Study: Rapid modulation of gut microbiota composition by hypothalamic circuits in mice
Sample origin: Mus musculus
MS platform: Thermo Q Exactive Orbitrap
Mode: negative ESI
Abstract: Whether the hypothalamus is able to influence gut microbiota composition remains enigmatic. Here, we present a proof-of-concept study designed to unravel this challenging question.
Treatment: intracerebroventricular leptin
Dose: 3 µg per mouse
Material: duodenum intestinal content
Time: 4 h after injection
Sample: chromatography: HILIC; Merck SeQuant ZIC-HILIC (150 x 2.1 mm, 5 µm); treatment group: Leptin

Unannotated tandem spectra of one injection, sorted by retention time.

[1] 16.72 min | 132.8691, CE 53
strong (>30%): 68.996 71.014 112.987 115.005 132.869
medium (5-30%): 72.993

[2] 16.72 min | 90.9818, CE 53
strong (>30%): 57.819 84.074 85.360 87.841

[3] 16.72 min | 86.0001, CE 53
strong (>30%): 86.001
medium (5-30%): 66.332 72.749 73.113

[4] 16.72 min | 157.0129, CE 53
strong (>30%): 53.244 67.486 68.321 69.963 70.725 89.025 89.572 91.487 91.990 106.242 138.786

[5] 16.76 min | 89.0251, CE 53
strong (>30%): 89.025
weak (<5%): 77.306

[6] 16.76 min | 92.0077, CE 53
strong (>30%): 57.294 57.657 69.516

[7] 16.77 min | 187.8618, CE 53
strong (>30%): 61.988 141.869 159.880
medium (5-30%): 91.993 99.926 141.901

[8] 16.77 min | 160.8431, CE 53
strong (>30%): 160.844
medium (5-30%): 64.064 66.412 78.762 87.793 134.761

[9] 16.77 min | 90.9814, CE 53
strong (>30%): 55.940 62.779 66.501 77.260

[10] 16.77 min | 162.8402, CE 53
strong (>30%): 61.988 162.840
medium (5-30%): 56.901 72.946

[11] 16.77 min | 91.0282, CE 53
strong (>30%): 53.644 54.274

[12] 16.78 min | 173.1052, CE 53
strong (>30%): 79.036 91.991 131.084 154.949

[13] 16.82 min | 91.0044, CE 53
strong (>30%): 50.311 57.991 58.460 61.316 64.938 71.899

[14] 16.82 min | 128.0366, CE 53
strong (>30%): 128.037
medium (5-30%): 105.376
weak (<5%): 74.169 99.925 116.074

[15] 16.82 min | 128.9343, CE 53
strong (>30%): 84.944
medium (5-30%): 97.116 105.101

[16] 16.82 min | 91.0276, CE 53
strong (>30%): 50.722 56.679 77.209 79.486

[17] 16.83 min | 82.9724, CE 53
strong (>30%): 51.435

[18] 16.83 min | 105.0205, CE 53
strong (>30%): 59.014
medium (5-30%): 86.707 86.737 95.799

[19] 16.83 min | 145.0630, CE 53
strong (>30%): 59.483 91.991 100.657 101.073 126.310 141.965

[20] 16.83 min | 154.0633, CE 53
strong (>30%): 91.119 91.991 93.047 96.880

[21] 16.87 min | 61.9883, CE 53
strong (>30%): 61.988

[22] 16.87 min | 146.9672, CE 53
strong (>30%): 61.988

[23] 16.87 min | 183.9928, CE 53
strong (>30%): 68.996 69.999
medium (5-30%): 56.974 65.931 66.098 112.987 113.991

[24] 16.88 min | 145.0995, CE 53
strong (>30%): 91.962 91.992 104.136 145.100

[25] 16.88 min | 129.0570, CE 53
strong (>30%): 84.944
medium (5-30%): 55.464 80.579 80.805 85.777 96.517 111.986

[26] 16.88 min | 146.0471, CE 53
strong (>30%): 56.927 61.988 88.924 91.992

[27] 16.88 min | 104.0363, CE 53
strong (>30%): 70.231 70.361 72.010 74.025 76.438 90.501 95.623 98.989

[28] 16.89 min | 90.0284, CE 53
strong (>30%): 61.339 66.461 72.190 78.081 90.029

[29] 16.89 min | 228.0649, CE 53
strong (>30%): 66.935 78.960 91.991 139.149 167.171 180.020

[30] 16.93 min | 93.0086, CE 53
strong (>30%): 51.039 81.953 87.994 93.011

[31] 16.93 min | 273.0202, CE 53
strong (>30%): 68.996 89.025
medium (5-30%): 51.025 75.981

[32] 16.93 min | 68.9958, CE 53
strong (>30%): 57.050 58.143 65.279

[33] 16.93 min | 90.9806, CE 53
strong (>30%): 60.570 62.477 63.832 73.731 76.359

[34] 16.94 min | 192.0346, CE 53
strong (>30%): 50.502 57.348 80.911 156.866

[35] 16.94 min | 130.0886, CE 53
strong (>30%): 61.988
medium (5-30%): 60.079 68.031 80.048 118.914
weak (<5%): 84.002

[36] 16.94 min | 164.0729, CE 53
strong (>30%): 54.875 59.289 76.558 78.470 91.993 137.178

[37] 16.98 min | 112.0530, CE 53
strong (>30%): 112.053
medium (5-30%): 54.549 91.993
weak (<5%): 54.877 75.219

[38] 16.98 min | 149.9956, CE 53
strong (>30%): 58.337 59.922 61.762 65.596 66.458 70.171 71.293 85.127 91.988 91.993 101.735

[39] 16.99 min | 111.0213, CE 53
strong (>30%): 78.960 111.022
medium (5-30%): 73.879 80.053

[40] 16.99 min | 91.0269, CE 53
strong (>30%): 50.544 63.272 78.285
